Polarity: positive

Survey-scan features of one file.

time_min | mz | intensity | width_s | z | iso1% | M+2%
15.28 | 608.269 | 9.6e1 | 8 | - | - | -
15.28 | 712.443 | 9.3e1 | 13 | - | - | -
15.28 | 865.428 | 5.7e1 | 9 | - | - | -
15.28 | 858.516 | 5.4e1 | 6 | - | - | -
15.29 | 768.528 | 1.5e2 | 7 | - | - | -
15.29 | 730.434 | 1.4e2 | 5 | - | - | -
15.29 | 823.535 | 1.0e2 | 4 | - | - | -
15.29 | 654.278 | 8.7e1 | 11 | - | - | -
15.29 | 594.818 | 8.0e1 | 6 | - | - | -
15.29 | 517.374 | 7.8e1 | 4 | - | - | -
15.29 | 835.476 | 7.4e1 | 11 | - | - | -
15.29 | 733.368 | 7.3e1 | 7 | - | - | -
15.29 | 864.563 | 6.1e1 | 11 | - | - | -
15.29 | 856.406 | 5.7e1 | 5 | - | - | -
15.29 | 595.832 | 5.7e1 | 4 | - | - | -
15.29 | 602.443 | 5.3e1 | 10 | - | - | -
15.29 | 863.421 | 4.1e1 | 3 | - | - | -
15.29 | 628.288 | 3.5e1 | 9 | - | - | -
15.29 | 963.333 | 3.5e1 | 5 | - | - | -
15.30 | 735.403 | 1.5e2 | 5 | - | - | -
15.30 | 869.398 | 8.4e1 | 11 | - | - | -
15.30 | 707.458 | 6.7e1 | 27 | 1 | 57 | -
15.30 | 674.434 | 4.4e1 | 8 | - | - | -
15.31 | 661.416 | 5.4e1 | 4 | - | - | -
15.31 | 828.525 | 1.5e2 | 7 | - | - | -
15.31 | 611.287 | 8.6e1 | 5 | - | - | -
15.31 | 610.281 | 7.3e1 | 7 | - | - | -
15.31 | 644.273 | 4.9e1 | 4 | - | - | -
15.31 | 391.281 | 3.9e1 | 7 | - | - | -
15.31 | 658.423 | 3.5e1 | 10 | - | - | -
15.32 | 1021.559 | 9.2e1 | 8 | 1 | 56 | -
15.32 | 655.275 | 8.5e1 | 5 | - | - | -
15.32 | 673.269 | 5.9e1 | 3 | - | - | -
15.32 | 979.537 | 3.9e1 | 8 | - | - | -
15.32 | 742.489 | 3.8e1 | 4 | - | - | -
15.33 | 728.483 | 8.7e1 | 4 | - | - | -
15.33 | 760.442 | 8.0e1 | 8 | - | - | -
15.33 | 565.426 | 5.1e1 | 5 | - | - | -
15.33 | 656.291 | 4.9e1 | 3 | - | - | -
15.34 | 781.528 | 1.2e2 | 6 | - | - | -
15.34 | 616.429 | 6.3e1 | 4 | - | - | -
15.34 | 714.472 | 4.7e1 | 6 | - | - | -
15.34 | 647.393 | 3.8e1 | 3 | - | - | -
15.35 | 1007.578 | 8.6e1 | 7 | 1 | 58 | -
15.35 | 641.473 | 7.0e1 | 8 | - | - | -
15.35 | 401.201 | 6.6e1 | 6 | 1 | 42 | -
15.35 | 182.962 | 6.4e1 | 25 | - | - | -
15.35 | 539.377 | 5.2e1 | 5 | - | - | -
15.35 | 1022.555 | 4.9e1 | 8 | - | - | -
15.35 | 687.277 | 4.7e1 | 6 | - | - | -
15.35 | 520.251 | 4.4e1 | 6 | 2 | 72 | -
15.35 | 708.471 | 4.3e1 | 4 | - | - | -
15.35 | 612.287 | 4.1e1 | 4 | - | - | -
15.35 | 489.346 | 3.6e1 | 6 | - | - | -
15.36 | 805.437 | 1.5e2 | 4 | - | - | -
15.36 | 854.556 | 1.4e2 | 2 | 1 | 69 | -
15.36 | 863.542 | 1.0e2 | 6 | - | - | -
15.36 | 826.545 | 9.7e1 | 7 | - | - | -
15.36 | 842.428 | 8.5e1 | 7 | - | - | -
15.36 | 849.440 | 7.6e1 | 5 | - | - | -
15.36 | 692.427 | 7.2e1 | 15 | - | - | -
15.36 | 809.559 | 6.2e1 | 7 | - | - | -
15.36 | 902.432 | 4.2e1 | 7 | - | - | -
15.36 | 382.166 | 3.4e1 | 4 | - | - | -
15.36 | 425.211 | 1.4e2 | 7 | - | - | -
15.36 | 547.361 | 6.7e1 | 5 | - | - | -
15.36 | 383.155 | 5.7e1 | 5 | - | - | -
15.36 | 701.435 | 5.7e1 | 11 | - | - | -
15.36 | 888.444 | 5.3e1 | 8 | 1 | 81 | -
15.36 | 852.567 | 4.2e1 | 5 | - | - | -
15.37 | 307.226 | 1.5e2 | 7 | - | - | -
15.37 | 821.470 | 1.5e2 | 6 | 2 | 76 | -
15.37 | 805.425 | 1.5e2 | 4 | - | - | -
15.37 | 381.156 | 1.3e2 | 6 | - | - | -
15.37 | 704.424 | 1.2e2 | 8 | - | - | -
15.37 | 727.479 | 1.2e2 | 4 | - | - | -
15.37 | 597.415 | 9.8e1 | 8 | - | - | -
15.37 | 765.396 | 9.2e1 | 8 | - | - | -
15.37 | 754.470 | 8.2e1 | 8 | - | - | -
15.37 | 880.577 | 7.8e1 | 4 | 1 | 46 | -
15.37 | 426.208 | 7.6e1 | 7 | 2 | 44 | -
15.37 | 822.966 | 7.3e1 | 5 | - | - | -
15.37 | 816.925 | 6.7e1 | 3 | - | - | -
15.37 | 720.428 | 6.4e1 | 14 | - | - | -
15.37 | 806.957 | 6.3e1 | 6 | - | - | -
15.37 | 747.480 | 6.2e1 | 5 | - | - | -
15.37 | 872.556 | 5.5e1 | 4 | - | - | -
15.37 | 679.378 | 5.1e1 | 7 | - | - | -
15.37 | 878.568 | 4.9e1 | 4 | - | - | -
15.37 | 629.467 | 4.3e1 | 8 | - | - | -
15.38 | 381.262 | 1.2e2 | 6 | - | - | -
15.38 | 901.423 | 1.2e2 | 4 | - | - | -
15.38 | 899.427 | 1.1e2 | 6 | 1 | 57 | -
15.38 | 836.553 | 9.4e1 | 6 | - | - | -
15.38 | 587.398 | 9.0e1 | 6 | - | - | -
15.38 | 470.279 | 7.4e1 | 5 | - | - | -
15.38 | 517.357 | 4.8e1 | 4 | - | - | -
15.38 | 857.541 | 4.1e1 | 8 | - | - | -
15.38 | 477.323 | 3.9e1 | 7 | - | - | -
15.38 | 851.549 | 3.9e1 | 5 | - | - | -
